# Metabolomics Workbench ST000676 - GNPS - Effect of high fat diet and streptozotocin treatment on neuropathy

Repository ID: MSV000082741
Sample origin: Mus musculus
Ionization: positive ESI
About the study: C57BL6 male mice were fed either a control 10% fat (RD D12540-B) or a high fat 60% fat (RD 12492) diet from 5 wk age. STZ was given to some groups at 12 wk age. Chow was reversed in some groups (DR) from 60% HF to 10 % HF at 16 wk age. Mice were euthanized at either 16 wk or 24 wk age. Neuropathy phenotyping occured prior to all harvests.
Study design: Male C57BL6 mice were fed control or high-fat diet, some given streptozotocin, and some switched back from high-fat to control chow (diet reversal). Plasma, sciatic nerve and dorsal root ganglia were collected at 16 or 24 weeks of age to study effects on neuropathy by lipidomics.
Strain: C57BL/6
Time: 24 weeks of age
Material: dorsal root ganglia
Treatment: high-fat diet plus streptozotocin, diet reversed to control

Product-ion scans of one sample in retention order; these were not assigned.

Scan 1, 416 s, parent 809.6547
  184.0736 / 29
  626.5233 / 1
  750.5132 / 2
  791.6417 / 1
  809.6507 / 100

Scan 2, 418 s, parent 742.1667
  184.0739 / 6
  203.1768 / 5
  252.2770 / 6
  264.2713 / 8
  278.2843 / 18
  544.5391 / 5
  562.5469 / 27
  580.5559 / 10
  601.5198 / 100
  603.5280 / 20
  627.5186 / 26
  627.5445 / 38
  627.5667 / 5
  627.5785 / 8
  683.4987 / 64
  683.5538 / 9
  724.6161 / 60
  725.5032 / 11

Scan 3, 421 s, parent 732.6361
  184.0734 / 48
  185.0762 / 4
  284.2945 / 2
  285.2409 / 3
  285.2985 / 3
  311.2589 / 17
  313.2732 / 18
  339.2931 / 3
  535.5085 / 53
  550.5562 / 6
  551.5598 / 11
  552.5108 / 3
  552.5641 / 27
  553.5185 / 45
  568.5654 / 8
  569.5706 / 16
  570.5718 / 46
  591.5359 / 100

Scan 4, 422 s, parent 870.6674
  184.0730 / 2
  685.6121 / 100
  812.6168 / 23

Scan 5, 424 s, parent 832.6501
  184.0731 / 13
  774.6018 / 100
  832.6494 / 40

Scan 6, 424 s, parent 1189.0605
  289.1511 / 5
  887.5623 / 5
  937.1091 / 7
  937.6034 / 5
  993.6534 / 7
  1087.3466 / 7
  1087.6761 / 6
  1120.3564 / 24
  1120.6953 / 30
  1123.7289 / 6
  1173.2639 / 8
  1173.7632 / 6
  1177.7173 / 9
  1178.0442 / 9
  1183.3843 / 68
  1183.7141 / 100
  1184.0509 / 5
  1189.0568 / 5

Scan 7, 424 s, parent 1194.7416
  289.1528 / 7
  937.0952 / 5
  993.6523 / 8
  1065.6499 / 5
  1087.3334 / 7
  1087.6735 / 7
  1120.3643 / 24
  1120.6995 / 29
  1123.7124 / 6
  1173.2589 / 9
  1177.7058 / 9
  1178.0587 / 7
  1183.3867 / 69
  1183.7217 / 100
  1184.0546 / 6
  1189.0737 / 7
  1189.3817 / 8
  1194.7380 / 10

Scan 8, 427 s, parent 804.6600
  184.0732 / 13
  619.5612 / 3
  703.5431 / 2
  746.6060 / 100
  804.6527 / 26

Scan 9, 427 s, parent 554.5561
  252.2699 / 3
  253.2725 / 4
  264.2684 / 24
  265.2719 / 41
  266.2748 / 22
  282.2786 / 3
  283.2812 / 5
  284.2843 / 3
  506.5224 / 3
  518.5206 / 12
  534.5236 / 4
  536.5317 / 100

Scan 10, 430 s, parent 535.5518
  252.2693 / 8
  253.2712 / 7
  264.2688 / 87
  265.2724 / 100
  270.2777 / 3
  282.2800 / 10
  283.2838 / 11
  505.5141 / 8
  517.5214 / 21

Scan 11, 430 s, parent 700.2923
  264.2690 / 23
  311.2515 / 100
  311.2773 / 37
  313.2785 / 100
  559.5052 / 50

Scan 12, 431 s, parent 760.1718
  124.9996 / 3
  184.0734 / 100
  185.0759 / 7

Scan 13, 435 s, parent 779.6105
  387.2902 / 3
  388.2916 / 3
  389.3057 / 50
  390.3072 / 73
  391.2799 / 22
  512.3140 / 3
  513.3197 / 5
  637.5573 / 7
  638.5598 / 100
  761.5701 / 4
  777.0934 / 2

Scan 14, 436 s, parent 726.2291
  335.3097 / 8
  337.2725 / 26
  339.2917 / 100
  339.3159 / 13
  363.2937 / 6
  388.2601 / 66
  390.2632 / 8
  390.2977 / 7
  392.3013 / 4
  585.5106 / 29
  585.5421 / 40

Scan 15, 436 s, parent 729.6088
  265.2527 / 5
  266.2553 / 4
  292.2997 / 7
  293.3036 / 7
  305.2844 / 5
  306.2869 / 5
  339.2888 / 100
  340.2926 / 100
  390.2762 / 93
  391.2803 / 91
  462.2984 / 13
  463.3015 / 16
  464.3132 / 4
  465.3176 / 5
  587.5401 / 10
  588.5427 / 95
  711.5531 / 16
  727.2302 / 5

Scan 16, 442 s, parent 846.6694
  184.0736 / 10
  661.6120 / 14
  788.6171 / 100
  846.6589 / 32

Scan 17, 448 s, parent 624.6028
  59.0634 / 9
  236.2413 / 4
  238.2555 / 2
  250.2545 / 5
  252.2697 / 5
  264.2675 / 20
  268.2658 / 4
  353.2728 / 3
  576.5770 / 12
  588.5767 / 22
  588.6089 / 2
  606.5838 / 89
  624.6095 / 100

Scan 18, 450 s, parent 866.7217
  59.0632 / 3
  184.0724 / 2
  262.2524 / 1
  264.2682 / 2
  610.5851 / 3
  628.5988 / 13
  646.6113 / 2
  790.6544 / 28
  808.6622 / 8
  863.9380 / 1
  866.7140 / 100

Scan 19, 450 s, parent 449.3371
  59.0635 / 53
  449.3420 / 100

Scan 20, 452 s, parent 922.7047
  184.0741 / 4
  184.0820 / 2
  260.1840 / 3
  680.4785 / 4
  685.4510 / 2
  737.6467 / 100
  739.6198 / 3
  748.6193 / 6
  748.6402 / 6
  842.7178 / 4
  862.5917 / 11
  864.6234 / 9
  864.6552 / 19
  864.6812 / 4

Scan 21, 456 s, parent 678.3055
  177.1076 / 6
  264.2712 / 28
  339.2825 / 8
  551.3221 / 41
  563.5171 / 72
  563.5422 / 31
  580.5201 / 62
  580.5779 / 42
  607.3993 / 32
  661.4207 / 67
  661.4448 / 61
  661.4733 / 67
  661.4927 / 33
  661.5423 / 100
  661.5726 / 33
  663.4324 / 17
  663.4557 / 95
  663.4916 / 44

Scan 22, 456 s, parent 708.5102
  439.1999 / 3
  495.2634 / 18
  551.3264 / 22
  607.3873 / 32
  663.4528 / 63
  708.5103 / 100

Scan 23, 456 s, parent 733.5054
  71.0619 / 15
  184.0727 / 9
  185.0752 / 2
  339.2897 / 4
  340.2932 / 11
  341.2950 / 9
  342.2932 / 4
  365.2590 / 1
  367.3160 / 2
  368.3258 / 3
  369.3263 / 4
  392.2827 / 1
  393.2943 / 5
  394.2994 / 6
  395.2990 / 2
  590.5520 / 2
  592.5653 / 8
  733.5107 / 100

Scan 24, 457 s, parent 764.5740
  102.1284 / 25
  184.0723 / 3
  439.2018 / 2
  495.2653 / 8
  551.3274 / 12
  607.3895 / 19
  663.4534 / 64
  762.1324 / 1
  764.5709 / 100

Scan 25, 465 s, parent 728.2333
  265.2525 / 3
  292.3040 / 2
  305.2856 / 2
  337.2765 / 5
  339.2889 / 100
  390.2762 / 53
  392.3000 / 2
  462.2880 / 3
  462.3058 / 2
  587.5383 / 30
  710.5490 / 5
  710.6064 / 3

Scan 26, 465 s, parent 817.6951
  184.0730 / 39
  185.0763 / 10
  186.0771 / 6
  264.2678 / 8
  590.5876 / 4
  602.5861 / 26
  604.6025 / 3
  620.5970 / 33
  638.6083 / 4
  730.5729 / 6
  782.6509 / 100
  800.6612 / 55

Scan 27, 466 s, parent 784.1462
  184.0758 / 8
  252.2677 / 9
  264.2688 / 69
  265.2721 / 42
  586.5892 / 10
  591.5840 / 10
  602.5789 / 16
  603.5884 / 100
  604.5986 / 49
  605.6115 / 22
  621.5971 / 25
  622.6002 / 33
  622.6277 / 9
  641.5882 / 8
  642.5938 / 27
  643.5803 / 16
  766.6520 / 40
  766.6908 / 7

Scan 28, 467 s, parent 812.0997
  184.0735 / 55
  264.2681 / 20
  265.2708 / 13
  613.6136 / 15
  614.5889 / 6
  627.5400 / 11
  629.5396 / 8
  629.5807 / 9
  631.6207 / 64
  632.6264 / 17
  649.6281 / 42
  650.6390 / 8
  671.5919 / 9
  752.5731 / 8
  753.5353 / 18
  787.6622 / 8
  793.6747 / 100
  794.6655 / 36

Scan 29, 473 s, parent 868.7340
  59.0635 / 3
  264.2680 / 4
  612.6031 / 4
  630.6179 / 16
  648.6272 / 2
  792.6698 / 34
  810.6796 / 11
  865.9657 / 1
  868.7336 / 100

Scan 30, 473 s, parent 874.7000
  184.0729 / 3
  689.6452 / 100
  816.6519 / 32
